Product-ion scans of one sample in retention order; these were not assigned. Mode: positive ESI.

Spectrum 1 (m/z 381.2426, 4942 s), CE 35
strong (>30%): 363.245
medium (5-30%): 364.264 290.850
weak (<5%): 296.138

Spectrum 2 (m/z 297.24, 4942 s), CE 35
strong (>30%): 279.167
medium (5-30%): 239.112 243.301 288.227 261.085 197.131 233.205
weak (<5%): 281.081 170.992 255.098 224.874 279.978 211.096 257.007 219.208 220.755 251.189 253.144 152.898 203.088

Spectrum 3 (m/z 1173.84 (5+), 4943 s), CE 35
strong (>30%): 1926.244 1950.036 1934.928 1980.583
medium (5-30%): 1944.840 1988.166 1881.262 1921.455 1993.545 1997.469 1957.102 1976.049 1939.650 1759.161 1999.686 1949.106 1977.386
weak (<5%): 1972.390 1865.466 1978.880 1901.645 1956.062 1968.567 1810.808 1986.483 1985.434 1859.689 1981.887

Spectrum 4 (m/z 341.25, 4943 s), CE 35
strong (>30%): 325.237
weak (<5%): 246.989 307.279 297.327 240.936

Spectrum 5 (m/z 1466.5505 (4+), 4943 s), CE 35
strong (>30%): 1989.210 1997.781 1999.194 1966.344 1974.817
medium (5-30%): 1991.239 1921.163 1933.908 1980.702 1949.417 1933.014 1940.914 1942.190 1888.108
weak (<5%): 1802.076 1946.537 1954.584 1995.204 1988.071 1973.362 1961.715 1968.710 1982.337 1722.089 1976.884 1945.556 1985.338 1990.076

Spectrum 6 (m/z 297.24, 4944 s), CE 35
strong (>30%): 279.276
medium (5-30%): 261.141 288.239 239.069 225.161 196.910
weak (<5%): 242.860 122.979 237.130 171.149 251.156 213.098 221.217 248.089 133.005

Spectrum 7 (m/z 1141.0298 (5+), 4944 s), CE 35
strong (>30%): 1997.220 1961.809
medium (5-30%): 1901.005 1904.891 1959.943 1927.495 1972.094 1977.998 1972.852 1928.835 1850.804 1946.548 1944.452 1771.492 1974.984 1815.059 1945.118 1880.766 1857.599
weak (<5%): 1891.097 1908.166 1954.681 1968.388 1956.765 1951.014 1994.009

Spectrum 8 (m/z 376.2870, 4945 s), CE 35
strong (>30%): 341.310 357.712 358.720
medium (5-30%): 326.662 305.322 150.846 342.334
weak (<5%): 359.320 143.110 340.169 129.078 213.002 257.277 161.207 272.961 331.191 335.175

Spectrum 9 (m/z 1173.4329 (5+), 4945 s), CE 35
strong (>30%): 1984.770 1998.721
medium (5-30%): 1971.366 1951.984 1856.832 1972.878 1957.096 1914.526 1966.632 1958.650 1921.190 1996.320 1987.231 1953.202 1993.755 1964.009
weak (<5%): 1155.681 1909.488 1905.331 1867.558 1980.845 1687.030 1976.056 1988.975 1959.614 1992.880 1983.207 1960.328

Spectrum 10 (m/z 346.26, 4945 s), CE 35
strong (>30%): 328.673 310.996 237.171 130.976 257.254 167.043 279.014 149.076 310.381 235.149 314.790 189.243 169.092
medium (5-30%): 275.182 299.929 134.884 227.127 122.973 221.279 219.279 191.239 164.841 211.030 192.834

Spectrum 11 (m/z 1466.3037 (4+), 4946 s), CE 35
strong (>30%): 1980.396 1941.859 1954.509
medium (5-30%): 1931.303 1924.070 1958.838 1965.129 1970.890 1907.935 1998.338 1938.574 1933.049 1973.244 1846.085 1914.988 1940.351 1961.679 1989.591
weak (<5%): 1981.453 1996.908 1898.842 1911.963 1987.665 1934.574 1838.866 1935.481 1900.151 1662.868

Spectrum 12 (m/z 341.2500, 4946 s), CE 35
strong (>30%): 325.295
medium (5-30%): 247.276
weak (<5%): 289.152 334.143 146.969 307.109 259.155 326.254

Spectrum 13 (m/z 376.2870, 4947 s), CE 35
strong (>30%): 341.213
medium (5-30%): 359.343 326.999 246.206 182.823 358.290 255.308 323.371
weak (<5%): 321.130 328.381 219.104 298.210

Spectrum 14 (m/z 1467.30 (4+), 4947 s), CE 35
strong (>30%): 1932.719 1978.176 1936.193 1984.208 1958.708 1899.518 1997.845 1948.027 1837.305
medium (5-30%): 1939.466 1988.133 1944.931 1847.137 1967.009 1900.141 1973.120 1920.135 1797.515 1998.607 1800.359 1967.682 1826.820 1982.073 1984.921 1974.228 1938.375 1813.437 1979.301

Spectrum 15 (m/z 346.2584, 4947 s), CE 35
strong (>30%): 329.290 310.844 275.290
medium (5-30%): 197.087 195.038 185.069 297.130 227.922 150.878 269.245 145.173 225.284 169.064 330.193 227.233 193.018 207.265 120.969 129.158 256.153 213.826 222.797 253.265 318.712 133.086 304.825 293.044
weak (<5%): 189.004

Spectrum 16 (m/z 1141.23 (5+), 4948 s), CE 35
strong (>30%): 1971.742 1976.341 1880.262 1992.069 1973.422
medium (5-30%): 1969.905 1995.710 1870.038 1950.476 1979.120 1997.696 1922.026 1961.048 1920.511 1872.952 1952.805 1964.001
weak (<5%): 1891.200 1993.301 1965.347 1915.874 1903.794 1956.553 1951.431 1980.615 1960.107 1892.508 1854.643

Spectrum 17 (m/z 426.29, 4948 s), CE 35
strong (>30%): 408.152 366.191 300.941 326.073
medium (5-30%): 396.694 407.192 225.159 388.403 229.994 395.039 146.877 338.935 262.837 390.261 297.023

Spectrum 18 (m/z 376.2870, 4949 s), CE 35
strong (>30%): 341.316
medium (5-30%): 359.399 331.393 345.311 243.130 326.892 205.822 323.354 348.141
weak (<5%): 167.018 207.176 177.185 226.229 295.271 185.043 210.264 244.726 223.210

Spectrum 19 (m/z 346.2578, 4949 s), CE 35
strong (>30%): 328.118 329.245 275.210 293.366 311.043 253.271
medium (5-30%): 165.009 279.335 239.257 235.288 256.063 150.957 254.883 140.868 307.130 319.077 305.287 144.910 183.084 263.238 297.140 315.262 187.200 251.263 160.913 181.099 163.059 269.196

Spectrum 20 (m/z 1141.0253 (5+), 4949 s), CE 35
strong (>30%): 1998.037 1904.888 1977.927
medium (5-30%): 1982.349 1985.022 1973.019 1768.905 1959.821 1964.554 1916.155 1966.928 1983.695 1910.926 1896.837 1093.583 1914.277 1367.037 1990.920 1759.949
weak (<5%): 1876.559 1993.178 1837.779 1875.668 1997.327 1210.766 1880.784 1948.785 1971.947

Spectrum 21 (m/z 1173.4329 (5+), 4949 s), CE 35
strong (>30%): 1923.615 1999.622 1967.993 1941.484 1953.952 1973.688 1978.107 1990.380 1952.362 1995.516 1993.081 1882.108
medium (5-30%): 1901.508 1950.562 1818.794 1988.256 1958.875 1890.222 1945.344 1927.598 1960.496 1913.474 1155.812 1967.220 1966.315 1982.726 1855.361 1996.993

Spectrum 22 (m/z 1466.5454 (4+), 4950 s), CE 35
strong (>30%): 1981.998
medium (5-30%): 1967.039 1995.290 1873.256 1966.042 1983.161 1993.815 1943.868 1953.101 1996.843 1999.350
weak (<5%): 1859.672 1935.673 1941.242 1985.727 1940.193 1874.956 1973.822

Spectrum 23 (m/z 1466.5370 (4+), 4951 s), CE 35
strong (>30%): 1952.473 1999.381 1959.314
medium (5-30%): 1928.736 1977.971 1988.723 1979.874 1944.683 1963.449 1926.071 1962.835 1994.197 1994.871 1958.663 1750.578 1893.678 1972.559 1924.659 1953.574
weak (<5%): 1932.110 1979.061 1975.041 1997.627 1889.880 1934.697 1984.380 1860.033 1919.144

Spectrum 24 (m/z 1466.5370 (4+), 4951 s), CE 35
strong (>30%): 1980.591 1967.710 1985.421 1941.454 1992.153 1999.165 1964.974 1983.321 1995.968 1988.231
medium (5-30%): 1951.705 1997.451 1973.582 1894.694 1918.528 1909.065 1912.799 1970.719 1969.652 1978.758 1984.234 1957.784 1911.303 1733.451 1968.374 1993.174 1966.898 1950.219

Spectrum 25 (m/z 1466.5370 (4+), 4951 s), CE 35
strong (>30%): 1955.851 1974.444 1946.693 1989.981 1966.768 1992.498
medium (5-30%): 1867.824 1975.566 1815.944 1892.750 1912.439 1906.401 1985.691 1843.767 1997.543 1984.341 1995.098
weak (<5%): 1970.598 1937.780 1921.399 1999.646 1995.800 1913.188 1943.611 1979.387 1939.287 1896.423 1961.709

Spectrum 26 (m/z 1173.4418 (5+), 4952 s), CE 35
strong (>30%): 1990.671 1971.348 1407.659 1991.887 1983.811 1932.610 1876.010 1155.830
medium (5-30%): 1970.563 1939.580 1784.639 1941.759 1997.191 1966.626 1981.374 1989.497 1973.022 1982.143 1988.724 1999.135 1279.462 1307.663 1346.561 1354.486 1950.060 1893.382 1126.204 1148.110

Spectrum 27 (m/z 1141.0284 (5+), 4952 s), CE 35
strong (>30%): 1998.255 1895.105 1964.290 1985.307
medium (5-30%): 1941.398 1984.571 1980.749 1983.509 1971.564 1883.585 1965.719 1999.630 1935.451 1930.647
weak (<5%): 1990.496 1996.900 1987.150 1986.407 1366.278 1992.147 1367.170 1967.243 1900.336 1978.972 1945.488 1857.552

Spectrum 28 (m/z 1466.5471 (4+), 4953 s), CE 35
strong (>30%): 1930.244 1999.806 1993.735 1975.095 1825.268 1970.422 1876.093 1959.283
medium (5-30%): 1873.160 1972.000 1990.399 1894.727 1923.955 1985.297 1976.137 1967.558 1881.333 1883.098 1884.260 1980.324 1969.113 1934.205 1943.593 1973.840 1917.096 1898.664 1904.023 1949.741

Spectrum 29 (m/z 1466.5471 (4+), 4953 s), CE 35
strong (>30%): 1991.289 1992.969 1968.752 1979.675 1983.320 1988.624 1969.387 1959.134 1984.515 1872.251
medium (5-30%): 1831.351 1950.690 1886.849 1955.087 1981.016 1995.706 1922.352 1931.234 1844.053 1942.238 1972.317 1843.416 1975.771 1903.484 1690.112 1994.228 1977.128 1999.591

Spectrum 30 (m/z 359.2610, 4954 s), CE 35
strong (>30%): 341.281
medium (5-30%): 247.195 318.196
weak (<5%): 285.225 310.377 265.139 331.057 110.916 155.061 283.145

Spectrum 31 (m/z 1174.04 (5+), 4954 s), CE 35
strong (>30%): 1998.267 1935.144 1946.329
medium (5-30%): 1155.609 1958.218 1973.075 1963.026 1997.217 1961.974 1982.074 1965.573 1999.806 1407.778 1970.190 1407.116 1937.638 1861.641 1126.267 1867.168 1949.950 1150.340 1371.457 1978.613 1977.000
weak (<5%): 1988.815 1992.642 1279.320 1983.384

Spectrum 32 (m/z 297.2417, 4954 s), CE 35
strong (>30%): 279.169
medium (5-30%): 237.277 288.105 261.146 197.070 239.003
weak (<5%): 169.130 255.186 242.989 223.125 213.170 209.191 251.153 207.103 155.044

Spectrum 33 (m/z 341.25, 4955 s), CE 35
strong (>30%): 323.254
medium (5-30%): 247.243
weak (<5%): 305.184 299.146 217.116 135.098 109.094 146.859 231.271

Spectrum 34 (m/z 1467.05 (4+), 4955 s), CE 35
strong (>30%): 1983.615 1973.503 1993.389 1975.458 1982.344
medium (5-30%): 1989.599 1997.126 1866.630 1990.726 1979.546 1936.506 1903.260 1897.859 1958.339 1846.915 1957.470 1901.710 1950.514 1985.139 1999.569 1972.838 1960.969 1991.543 1933.535 1441.825 1969.282 1672.722 1965.041

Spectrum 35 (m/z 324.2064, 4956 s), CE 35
strong (>30%): 268.234
weak (<5%): 185.164

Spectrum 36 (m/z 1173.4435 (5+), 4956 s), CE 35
strong (>30%): 1952.103 1868.424 1987.600 1986.303 1407.634 1995.801 1976.579 1926.380
medium (5-30%): 1961.929 1155.757 1983.370 1936.253 1925.371 1966.682 1126.173 1929.139 1982.527 1307.963 1770.408 1993.727 1793.891 1999.379 1953.478 1303.421 1917.669 1984.612 1279.422 1945.535

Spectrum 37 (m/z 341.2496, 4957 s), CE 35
strong (>30%): 323.262
weak (<5%): 146.883 189.040 247.026 231.286 135.016

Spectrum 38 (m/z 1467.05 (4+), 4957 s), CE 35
strong (>30%): 1959.363 1982.946 1991.922 1990.101 1943.293 1934.053 1982.257 1994.740 1980.705 1988.161 1945.100 1949.640
medium (5-30%): 1887.768 1920.058 1977.496 1869.892 1965.187 1938.460 1964.508 1823.842 1996.111 1954.030 1927.887 1971.403 1978.429 1920.869 1979.824 1876.957

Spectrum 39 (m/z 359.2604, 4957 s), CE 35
strong (>30%): 341.362
medium (5-30%): 251.312 265.314 323.276
weak (<5%): 340.088 206.934 349.895 254.995 211.026 267.260 247.217 255.961

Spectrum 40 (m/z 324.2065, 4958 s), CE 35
strong (>30%): 268.206
weak (<5%): 212.134

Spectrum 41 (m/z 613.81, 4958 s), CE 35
strong (>30%): 341.208 596.403 552.732 587.065 595.470 577.284 583.223
medium (5-30%): 423.001 450.653 363.021 480.477 507.941 406.144 535.040 565.371 489.931 411.328 444.897 566.802

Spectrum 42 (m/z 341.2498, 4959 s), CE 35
strong (>30%): 323.252
weak (<5%): 305.201 247.311

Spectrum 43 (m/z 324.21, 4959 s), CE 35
strong (>30%): 268.165
weak (<5%): 212.087

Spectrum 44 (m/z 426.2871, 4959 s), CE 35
strong (>30%): 408.040 189.152 332.332 195.248 382.980 340.356

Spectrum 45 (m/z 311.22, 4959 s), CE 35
strong (>30%): 293.129
medium (5-30%): 275.096 167.218
weak (<5%): 219.120 168.956 190.918 257.095 192.953

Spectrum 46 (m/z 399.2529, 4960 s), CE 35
strong (>30%): 381.382
medium (5-30%): 311.200 297.250 269.198 353.198 339.224 283.231 213.149 282.033 363.343 255.188 313.155 271.111 382.301 226.933 257.012 299.282 325.179
weak (<5%): 193.172 241.153 185.025 239.105 371.355 357.826 338.330 289.267 124.902 267.018

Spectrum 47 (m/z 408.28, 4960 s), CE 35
strong (>30%): 390.250 341.185 372.755 265.088 385.154
medium (5-30%): 323.388 364.244 376.929 359.252 286.964 391.205 368.383 246.066 139.118 309.688 187.005 362.298 209.176 344.399 332.681 156.832 177.137 381.270 257.191 277.052 255.208 184.916 114.976

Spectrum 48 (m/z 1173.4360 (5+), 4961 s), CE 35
strong (>30%): 1969.429 1981.807 1994.195 1962.479 1945.046
medium (5-30%): 1964.207 1955.896 1968.695 1986.443 1954.124 1988.687 1751.227 1880.870 1989.374 1999.643 1914.190 1971.274 1907.309
weak (<5%): 1895.364 1924.806 1926.995 1151.691 1959.781 1921.814 1997.417 1971.970 1998.837 1978.838

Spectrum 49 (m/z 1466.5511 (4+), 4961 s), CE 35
strong (>30%): 1969.574 1882.197 1978.177 1974.748 1972.098 1997.165 1991.633
medium (5-30%): 1950.016 1981.071 1955.453 1994.427 1975.940 1945.462 1884.290 1995.192 1931.542 1942.330 1898.101 1965.883 1952.290 1962.369 1967.379 1904.556 1992.845 1953.429 1776.623 1982.371 1903.672

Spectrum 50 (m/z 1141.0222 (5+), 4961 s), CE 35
strong (>30%): 1992.355 1945.778 1910.607 1918.611
medium (5-30%): 1950.961 1955.841 1962.379 1986.861 1982.217 1915.077 1934.393 1942.491 1978.678 1981.308 1857.294 1928.866 1995.768 1954.385 1907.267 1872.249 1864.051 1894.987 1996.791 1979.896 1903.679
weak (<5%): 1931.787 1961.133 1947.813

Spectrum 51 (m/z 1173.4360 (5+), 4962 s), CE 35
strong (>30%): 1984.820 1876.300 1960.079 1964.175
medium (5-30%): 1973.044 1970.446 1946.686 1920.955 1407.437 1945.428 1155.491 1955.693 1994.939 1957.977 1936.161 1891.949 1933.249 1083.738 1279.502 1975.862 1994.324
weak (<5%): 1126.280 1956.586 1272.619 1896.405 1989.424 1993.656 1996.672

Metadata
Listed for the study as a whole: food metagenome, blank sample
Instrument: LTQ-FT (Thermo Fisher Scientific)
Sample: organism: food metagenome; food: Honey
Study: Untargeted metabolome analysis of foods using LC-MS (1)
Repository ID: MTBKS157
